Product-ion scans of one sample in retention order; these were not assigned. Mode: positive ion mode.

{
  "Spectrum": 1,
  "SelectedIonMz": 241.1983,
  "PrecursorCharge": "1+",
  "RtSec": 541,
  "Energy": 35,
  "peaks": [[93.0365, 999], [75.0260, 978], [94.0361, 400], [76.0255, 348], [214.1699, 226], [115.0573, 205], [94.0399, 161], [76.0293, 156], [116.0568, 92], [116.0608, 87], [116.0525, 76], [119.0523, 64], [59.0311, 43], [117.0521, 34], [120.0518, 32], [129.0731, 31], [213.1674, 27], [77.0417, 25], [95.0853, 24], [55.0541, 24], [81.0697, 23], [69.0698, 18], [232.1810, 17], [60.0307, 17], [62.9896, 14], [96.0888, 14], [130.0722, 13], [133.0679, 13], [130.0769, 13], [120.0560, 13], [95.0157, 13], [62.0098, 13], [78.0412, 12], [77.0054, 12], [117.0563, 12], [67.0542, 12]]
}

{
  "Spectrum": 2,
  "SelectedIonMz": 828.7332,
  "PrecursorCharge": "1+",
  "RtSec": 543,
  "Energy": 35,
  "peaks": [[189.0903, 999], [828.7335, 237], [184.0735, 150], [91.1131, 72], [127.0065, 65], [810.5950, 23], [640.6512, 17], [109.1236, 14], [185.0771, 11]]
}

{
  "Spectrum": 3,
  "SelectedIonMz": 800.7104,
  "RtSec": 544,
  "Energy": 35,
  "peaks": [[184.0735, 999], [189.0903, 620], [782.5699, 291], [800.7110, 133], [612.6284, 111], [124.9999, 66], [86.0964, 55], [91.1132, 41], [127.0065, 40], [98.9841, 16]]
}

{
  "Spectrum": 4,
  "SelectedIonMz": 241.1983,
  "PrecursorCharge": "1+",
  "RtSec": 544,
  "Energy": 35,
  "peaks": [[241.1984, 999], [75.0261, 708], [93.0366, 707], [115.0574, 271], [116.0526, 216], [213.1670, 215], [119.0523, 63], [129.0731, 42], [133.0680, 27], [55.0542, 24], [231.1777, 24], [59.0312, 23], [95.0855, 20], [77.0417, 19], [61.0104, 19], [81.0698, 18], [62.9897, 17], [69.0699, 16], [107.0523, 15], [143.0888, 14], [83.0855, 12], [67.0543, 12], [185.1357, 11], [77.0053, 11], [111.0471, 9], [95.0159, 9], [57.0699, 8], [100.0577, 8], [105.0730, 7]]
}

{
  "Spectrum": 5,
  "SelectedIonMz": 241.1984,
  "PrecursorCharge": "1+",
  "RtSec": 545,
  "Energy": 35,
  "peaks": [[93.0364, 999], [75.0259, 983], [94.0360, 399], [76.0254, 397], [214.1695, 290], [115.0571, 276], [94.0397, 171], [76.0293, 142], [116.0606, 118], [116.0567, 111], [119.0521, 77], [116.0523, 71], [117.0520, 40], [59.0310, 40], [77.0416, 40], [213.1668, 39], [55.0541, 36], [120.0516, 36], [129.0727, 32], [232.1800, 31], [95.0853, 31], [69.0696, 30], [134.0712, 28], [133.0677, 27], [81.0697, 23], [57.0697, 23], [61.0102, 22], [120.0559, 22], [130.0767, 19], [60.0306, 19], [96.0884, 18], [130.0720, 18], [67.0541, 16], [83.0854, 16], [78.0449, 15], [82.0730, 15]]
}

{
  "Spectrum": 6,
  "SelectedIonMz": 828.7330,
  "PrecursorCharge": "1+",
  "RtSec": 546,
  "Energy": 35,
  "peaks": [[189.0903, 999], [828.7339, 294], [184.0735, 155], [127.0065, 71], [91.1131, 62], [810.5915, 45], [185.0770, 19], [124.9998, 15], [640.6501, 14]]
}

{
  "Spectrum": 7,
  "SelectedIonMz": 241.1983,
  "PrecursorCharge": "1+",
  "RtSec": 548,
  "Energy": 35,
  "peaks": [[241.1986, 999], [75.0260, 581], [93.0365, 570], [115.0573, 286], [213.1671, 212], [116.0525, 198], [119.0523, 64], [129.0730, 45], [133.0679, 35], [55.0541, 28], [59.0311, 21], [231.1776, 21], [61.0103, 20], [69.0698, 19], [95.0854, 18], [77.0416, 17], [107.0523, 15], [81.0698, 15], [143.0887, 14], [77.0052, 12], [83.0854, 11], [95.0157, 11], [62.9896, 10], [185.1357, 10], [67.0541, 10], [111.0471, 10], [105.0730, 9], [100.0576, 9], [57.0698, 8], [97.1010, 7]]
}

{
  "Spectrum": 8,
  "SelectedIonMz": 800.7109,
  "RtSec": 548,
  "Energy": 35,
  "peaks": [[184.0735, 999], [189.0903, 551], [782.5697, 312], [800.7111, 142], [612.6281, 107], [124.9998, 56], [86.0964, 46], [127.0066, 33], [91.1131, 29], [98.9841, 11]]
}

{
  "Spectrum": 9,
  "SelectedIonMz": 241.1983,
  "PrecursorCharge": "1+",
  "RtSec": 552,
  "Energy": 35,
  "peaks": [[93.0366, 999], [75.0260, 821], [115.0573, 479], [94.0361, 448], [214.1700, 371], [76.0255, 282], [116.0525, 226], [116.0607, 214], [94.0399, 197], [116.0569, 192], [76.0294, 116], [117.0521, 91], [119.0523, 82], [55.0542, 69], [133.0679, 66], [213.1672, 58], [232.1803, 55], [129.0730, 51], [95.0855, 46], [69.0698, 46], [77.0416, 45], [117.0561, 44], [81.0697, 42], [57.0698, 34], [107.0521, 31], [61.0105, 31], [130.0769, 28], [59.0312, 27], [83.0855, 27], [134.0671, 27], [120.0518, 24], [56.0575, 24], [130.0721, 23], [77.0052, 23], [62.9896, 19], [96.0888, 19]]
}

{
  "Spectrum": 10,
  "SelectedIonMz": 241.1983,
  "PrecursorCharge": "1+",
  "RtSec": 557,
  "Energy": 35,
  "peaks": [[93.0365, 999], [75.0259, 900], [115.0572, 438], [94.0360, 387], [76.0255, 294], [116.0607, 253], [214.1694, 230], [116.0568, 187], [76.0293, 162], [94.0398, 148], [116.0524, 77], [119.0523, 68], [55.0540, 64], [133.0678, 50], [59.0310, 49], [213.1670, 46], [129.0730, 39], [134.0714, 36], [77.0416, 36], [120.0517, 34], [60.0306, 31], [69.0698, 30], [62.9896, 28], [117.0521, 28], [81.0697, 23], [78.0412, 23], [232.1793, 22], [73.0467, 21], [57.0698, 20], [85.0463, 19], [109.1013, 18], [158.1589, 18], [146.1931, 17], [79.0209, 17], [177.2201, 16], [157.0621, 16]]
}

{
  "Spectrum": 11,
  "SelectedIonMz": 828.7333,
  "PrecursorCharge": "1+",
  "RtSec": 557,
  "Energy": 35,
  "peaks": [[189.0904, 999], [828.7341, 287], [184.0737, 145], [91.1132, 74], [127.0066, 68], [810.5929, 46], [185.0772, 19], [98.9842, 11]]
}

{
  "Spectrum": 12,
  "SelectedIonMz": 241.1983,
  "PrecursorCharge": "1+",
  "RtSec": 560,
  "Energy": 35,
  "peaks": [[241.1985, 999], [93.0365, 590], [75.0259, 436], [115.0572, 377], [116.0525, 147], [213.1669, 76], [133.0678, 34], [119.0522, 27], [55.0541, 27], [77.0416, 20], [69.0697, 19], [129.0729, 19], [59.0310, 18], [95.0854, 18], [81.0697, 16], [61.0103, 16], [107.0522, 15], [62.9895, 12], [67.0541, 10], [105.0729, 10], [83.0853, 10], [111.0470, 9], [95.0157, 8], [231.1775, 8], [77.0053, 7], [57.0698, 6], [100.0577, 6]]
}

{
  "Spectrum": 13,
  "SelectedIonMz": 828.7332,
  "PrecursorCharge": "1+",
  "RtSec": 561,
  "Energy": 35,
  "peaks": [[189.0903, 999], [828.7347, 248], [184.0736, 161], [127.0065, 74], [91.1131, 62], [810.5927, 33], [185.0771, 19], [124.9998, 15], [98.9842, 11], [640.6490, 11]]
}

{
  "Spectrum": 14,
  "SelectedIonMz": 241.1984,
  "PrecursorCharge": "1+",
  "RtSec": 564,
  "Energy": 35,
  "peaks": [[241.1985, 999], [93.0366, 860], [75.0260, 577], [115.0573, 261], [116.0526, 199], [213.1670, 115], [119.0521, 34], [133.0681, 28], [129.0731, 27], [95.0854, 24], [69.0698, 24], [231.1773, 20], [77.0417, 20], [55.0542, 20], [59.0312, 19], [111.0473, 17], [81.0699, 17], [61.0106, 13], [62.9897, 12], [200.0929, 12], [223.1879, 12], [83.0854, 10], [103.0572, 10], [107.0523, 9]]
}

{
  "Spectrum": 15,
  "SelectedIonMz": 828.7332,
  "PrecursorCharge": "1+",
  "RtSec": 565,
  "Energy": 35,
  "peaks": [[189.0903, 999], [828.7338, 307], [184.0736, 179], [127.0065, 76], [91.1131, 69], [810.5926, 42], [185.0771, 26], [124.9999, 11]]
}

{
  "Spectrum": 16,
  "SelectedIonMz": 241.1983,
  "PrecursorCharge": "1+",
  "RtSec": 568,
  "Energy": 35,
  "peaks": [[93.0364, 999], [75.0259, 921], [241.1985, 692], [115.0572, 235], [213.1668, 130], [116.0525, 102], [59.0310, 38], [119.0522, 32], [77.0416, 30], [129.0729, 29], [200.0926, 25], [95.0855, 23], [133.0679, 23], [62.9896, 23], [55.0541, 21], [61.0103, 21], [81.0697, 17], [159.0668, 17], [69.0697, 16], [113.0592, 16], [231.1777, 15], [97.1008, 14], [83.0853, 14], [78.9476, 13]]
}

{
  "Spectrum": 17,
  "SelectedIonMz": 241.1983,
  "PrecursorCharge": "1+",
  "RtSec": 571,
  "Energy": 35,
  "peaks": [[93.0365, 999], [75.0259, 725], [241.1986, 671], [115.0572, 168], [213.1671, 97], [116.0526, 85], [200.0931, 38], [119.0523, 32], [69.0698, 27], [59.0310, 25], [61.0103, 23], [55.0541, 22], [129.0731, 21], [95.0853, 21], [77.0416, 20], [147.9855, 19], [81.0699, 19], [68.9070, 17], [132.0557, 17], [194.8261, 16]]
}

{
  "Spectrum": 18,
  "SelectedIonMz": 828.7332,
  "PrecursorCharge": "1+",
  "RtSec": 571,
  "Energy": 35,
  "peaks": [[189.0903, 999], [828.7337, 324], [184.0735, 156], [127.0065, 56], [810.5945, 55], [91.1131, 47], [185.0774, 24]]
}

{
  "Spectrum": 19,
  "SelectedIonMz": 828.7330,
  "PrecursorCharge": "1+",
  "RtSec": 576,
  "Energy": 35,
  "peaks": [[189.0903, 999], [828.7335, 285], [184.0736, 191], [127.0065, 66], [810.5953, 59], [91.1132, 57], [185.0771, 24], [98.9839, 11], [769.4777, 11], [640.6509, 11]]
}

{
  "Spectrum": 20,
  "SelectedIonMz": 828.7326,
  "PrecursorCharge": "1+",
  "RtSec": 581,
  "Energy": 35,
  "peaks": [[189.0902, 999], [828.7330, 257], [184.0734, 163], [127.0064, 56], [91.1131, 49], [810.5935, 43], [185.0768, 18], [186.0780, 10]]
}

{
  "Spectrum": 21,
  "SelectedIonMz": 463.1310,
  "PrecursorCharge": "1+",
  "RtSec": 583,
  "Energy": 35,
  "peaks": [[299.0622, 999], [225.0431, 755], [223.0639, 749], [281.0515, 321], [355.0705, 290], [297.0829, 192], [285.0100, 173], [149.0450, 147], [283.0309, 141], [167.0553, 106], [91.0572, 95], [73.0467, 93], [227.0224, 92], [266.9991, 49], [371.1012, 47], [359.0292, 46], [265.0203, 44], [207.0320, 33], [209.0120, 26], [268.9778, 20], [75.0259, 20], [445.3128, 16], [151.0244, 16], [429.0889, 15], [461.1510, 15], [339.1919, 13], [273.8673, 13], [105.8554, 13], [283.2106, 12], [94.1181, 12], [224.2192, 12], [70.0944, 12], [188.9858, 11]]
}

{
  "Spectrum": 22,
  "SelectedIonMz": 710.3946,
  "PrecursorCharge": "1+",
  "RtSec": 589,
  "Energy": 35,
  "peaks": [[184.0745, 999], [102.9106, 597], [612.6353, 575], [498.4273, 535], [246.2836, 509], [239.2660, 493], [234.0819, 459], [141.0028, 442]]
}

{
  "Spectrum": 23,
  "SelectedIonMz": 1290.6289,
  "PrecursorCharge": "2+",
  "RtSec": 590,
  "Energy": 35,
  "peaks": [[637.3062, 999], [581.2437, 504], [525.1812, 180], [393.0865, 80], [337.0237, 70], [638.3088, 41], [469.1182, 37], [1273.6056, 34], [654.3306, 18], [582.2495, 15], [178.2876, 13], [239.0472, 11], [945.9414, 11], [282.0290, 10]]
}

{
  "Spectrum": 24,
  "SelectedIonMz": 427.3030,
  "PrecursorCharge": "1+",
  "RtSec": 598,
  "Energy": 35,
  "peaks": [[427.3031, 999], [427.2340, 7], [427.3702, 6]]
}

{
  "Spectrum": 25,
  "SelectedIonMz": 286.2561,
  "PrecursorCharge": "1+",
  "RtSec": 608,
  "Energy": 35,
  "peaks": [[286.2564, 999], [75.0260, 175], [93.0365, 142], [268.2459, 61], [77.0416, 59], [91.0572, 57], [105.0729, 38], [73.0467, 37], [59.0310, 37], [118.0683, 35], [61.0103, 26], [245.2299, 24], [116.0525, 20], [212.2373, 14], [79.0209, 14], [203.2194, 13], [73.1032, 10]]
}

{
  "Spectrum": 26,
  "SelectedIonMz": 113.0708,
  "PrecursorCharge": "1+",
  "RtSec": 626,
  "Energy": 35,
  "peaks": [[83.0602, 999], [54.0337, 152], [113.0707, 147], [95.0602, 59], [70.0650, 44], [96.0806, 40], [56.0493, 32], [86.0599, 27], [84.0806, 22], [85.0759, 21], [58.0650, 21], [68.0493, 18], [69.0446, 17], [71.0602, 17], [60.0442, 13], [72.0806, 12], [72.0443, 12], [70.0286, 10]]
}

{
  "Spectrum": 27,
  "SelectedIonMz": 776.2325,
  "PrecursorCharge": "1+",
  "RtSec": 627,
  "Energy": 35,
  "peaks": [[355.0703, 999], [371.1013, 848], [299.0620, 764], [285.0099, 704], [184.0734, 696], [429.0888, 526], [225.0430, 426], [359.0287, 414], [445.1204, 322], [223.0637, 283], [281.0511, 279], [297.0827, 177], [503.1079, 166], [91.0572, 160], [341.0187, 140], [149.0449, 137], [167.0553, 124], [268.9783, 106], [283.0306, 72], [185.0771, 69], [324.9872, 58], [415.0364, 58], [344.9766, 51], [124.9996, 43], [342.9995, 43], [373.0802, 42], [266.9992, 37], [227.0222, 36], [757.5627, 35], [86.0963, 35], [519.1398, 34], [540.5487, 31], [399.8887, 31], [116.9972, 20], [138.9176, 20], [112.9763, 19]]
}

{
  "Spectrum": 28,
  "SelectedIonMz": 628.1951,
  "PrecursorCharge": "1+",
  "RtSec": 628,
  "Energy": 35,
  "peaks": [[355.0706, 999], [371.1021, 708], [285.0101, 612], [223.0641, 550], [299.0625, 395], [225.0434, 353], [91.0574, 215], [359.0299, 205], [281.0516, 156], [429.0893, 134], [445.1211, 129], [149.0451, 124], [268.9790, 95], [167.0556, 94], [283.0312, 86], [297.0830, 64], [309.2794, 57], [109.1011, 56], [267.0000, 54], [409.8463, 49], [123.1167, 46], [512.3849, 45], [215.2364, 44]]
}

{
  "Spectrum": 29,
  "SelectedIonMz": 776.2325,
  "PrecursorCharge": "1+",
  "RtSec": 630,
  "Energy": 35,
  "peaks": [[355.0701, 999], [371.1014, 743], [299.0620, 738], [285.0098, 583], [359.0286, 426], [429.0887, 418], [445.1200, 302], [184.0735, 279], [223.0639, 272], [281.0513, 255], [225.0431, 243], [149.0450, 163], [297.0827, 161], [503.1071, 125], [341.0180, 117], [91.0573, 114], [167.0554, 112], [268.9785, 67], [283.0309, 61], [415.0380, 59], [342.9973, 41], [324.9869, 41], [266.9992, 35], [373.0799, 35], [221.0849, 35], [239.0952, 32], [344.9779, 28], [359.0543, 26], [227.0229, 25], [371.1288, 25], [429.0557, 23], [185.0768, 21], [265.0197, 21], [209.0113, 16], [303.0192, 16], [447.0996, 16]]
}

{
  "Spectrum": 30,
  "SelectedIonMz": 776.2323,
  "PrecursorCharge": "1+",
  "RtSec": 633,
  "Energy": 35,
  "peaks": [[355.0705, 999], [371.1017, 807], [285.0099, 807], [299.0622, 751], [184.0735, 659], [359.0290, 519], [429.0891, 473], [225.0431, 386], [223.0637, 350], [281.0512, 311], [445.1207, 297], [149.0449, 235], [91.0572, 134], [297.0831, 132], [341.0180, 123], [283.0305, 115], [503.1072, 114], [167.0551, 109], [268.9793, 92], [344.9775, 80], [373.0799, 70], [324.9874, 63], [185.0772, 63], [415.0352, 61], [225.0321, 57], [266.9988, 50], [342.9965, 50], [124.9995, 49], [664.4026, 40], [262.2357, 38], [308.2674, 38], [341.8775, 38], [86.0965, 38], [254.8103, 35], [213.0995, 35], [313.1115, 35]]
}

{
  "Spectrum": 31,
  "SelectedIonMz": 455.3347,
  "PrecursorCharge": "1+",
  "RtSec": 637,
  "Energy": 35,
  "peaks": [[455.3347, 999], [149.6188, 14], [149.6099, 10]]
}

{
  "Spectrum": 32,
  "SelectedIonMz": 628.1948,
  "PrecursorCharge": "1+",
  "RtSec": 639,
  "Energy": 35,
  "peaks": [[355.0703, 999], [371.1015, 723], [285.0099, 527], [299.0621, 405], [223.0636, 375], [225.0430, 281], [445.1202, 199], [91.0572, 194], [429.0891, 170], [359.0283, 164], [281.0511, 157], [297.0826, 131], [149.0450, 78], [167.0554, 70], [530.3723, 49], [425.7810, 44], [309.2800, 42], [463.6936, 39], [289.1038, 36], [212.7525, 35]]
}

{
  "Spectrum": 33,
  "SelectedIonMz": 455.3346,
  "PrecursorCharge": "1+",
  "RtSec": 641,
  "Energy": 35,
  "peaks": [[455.3347, 999], [303.9812, 15], [281.6970, 15], [358.9059, 14], [182.9771, 13], [311.1784, 13], [116.1447, 13]]
}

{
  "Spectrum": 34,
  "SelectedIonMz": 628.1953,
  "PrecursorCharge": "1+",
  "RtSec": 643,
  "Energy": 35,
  "peaks": [[355.0707, 999], [371.1020, 752], [285.0101, 590], [299.0623, 416], [223.0637, 358], [225.0433, 336], [359.0291, 208], [91.0573, 190], [445.1204, 155], [281.0515, 140], [429.0901, 135], [149.0452, 115], [297.0826, 98], [341.0199, 92], [268.9784, 65], [309.2794, 56], [447.1224, 54], [451.2622, 52], [119.8874, 52], [266.9993, 51], [583.0156, 49], [240.7980, 45], [174.9436, 44], [102.9664, 43], [115.9780, 42]]
}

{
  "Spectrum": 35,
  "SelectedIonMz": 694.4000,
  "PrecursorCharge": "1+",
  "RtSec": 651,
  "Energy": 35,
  "peaks": [[614.4613, 999], [180.8702, 965], [158.0599, 965], [170.8017, 929], [245.1729, 922], [117.0380, 801], [104.0980, 780]]
}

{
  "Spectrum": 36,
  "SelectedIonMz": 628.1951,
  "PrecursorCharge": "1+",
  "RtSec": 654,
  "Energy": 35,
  "peaks": [[355.0706, 999], [371.1019, 736], [285.0099, 656], [299.0623, 429], [223.0640, 393], [225.0430, 289], [359.0283, 176], [429.0895, 166], [91.0573, 148], [281.0517, 128], [445.1218, 120], [149.0449, 108], [102.8679, 89], [332.2290, 84], [136.0713, 83], [405.8692, 83], [458.2601, 81], [129.9467, 80], [249.0787, 80], [101.8737, 74]]
}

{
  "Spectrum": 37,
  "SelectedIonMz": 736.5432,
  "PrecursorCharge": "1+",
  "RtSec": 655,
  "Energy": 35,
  "peaks": [[184.0753, 999], [185.0787, 310], [186.0795, 149], [701.6874, 140], [111.9332, 126], [98.0223, 122], [409.5037, 120], [309.2809, 115], [605.7111, 114]]
}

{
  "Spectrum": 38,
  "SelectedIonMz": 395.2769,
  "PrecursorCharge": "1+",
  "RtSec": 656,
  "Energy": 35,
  "peaks": [[395.2770, 999], [109.1012, 33], [106.1089, 25], [140.1810, 24], [233.2798, 24], [263.1033, 23], [88.0361, 23], [275.2131, 22], [69.0555, 22]]
}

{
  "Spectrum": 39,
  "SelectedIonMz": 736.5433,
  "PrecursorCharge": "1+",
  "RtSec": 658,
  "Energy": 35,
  "peaks": [[184.0748, 999], [736.5536, 439], [309.2813, 370], [185.0781, 353], [285.1694, 161], [161.1745, 137], [627.9307, 134], [478.9011, 125], [335.4101, 125], [572.4830, 121], [94.8745, 121], [452.1552, 120], [355.8088, 120], [529.9979, 117], [149.8775, 105]]
}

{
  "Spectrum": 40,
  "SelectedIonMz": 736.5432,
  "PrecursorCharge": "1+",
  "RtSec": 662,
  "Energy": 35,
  "peaks": [[184.0749, 999], [736.5529, 570], [309.2816, 552], [663.4609, 256], [185.0783, 230], [86.0969, 185], [495.2683, 183], [563.7778, 179], [111.8888, 179], [641.0845, 169], [214.2611, 165], [601.1558, 164], [505.1765, 145], [116.1384, 140], [186.0581, 138]]
}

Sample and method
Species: Homo sapiens
Acquired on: Thermo Orbitrap Fusion Lumos Tribrid
Run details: material: pre-infusion CD19 CAR-T cells; method: reversed-phase positive mode; clinical group: leukemia; outcome: Short term responders; sample source: CAR-T cells
Dataset: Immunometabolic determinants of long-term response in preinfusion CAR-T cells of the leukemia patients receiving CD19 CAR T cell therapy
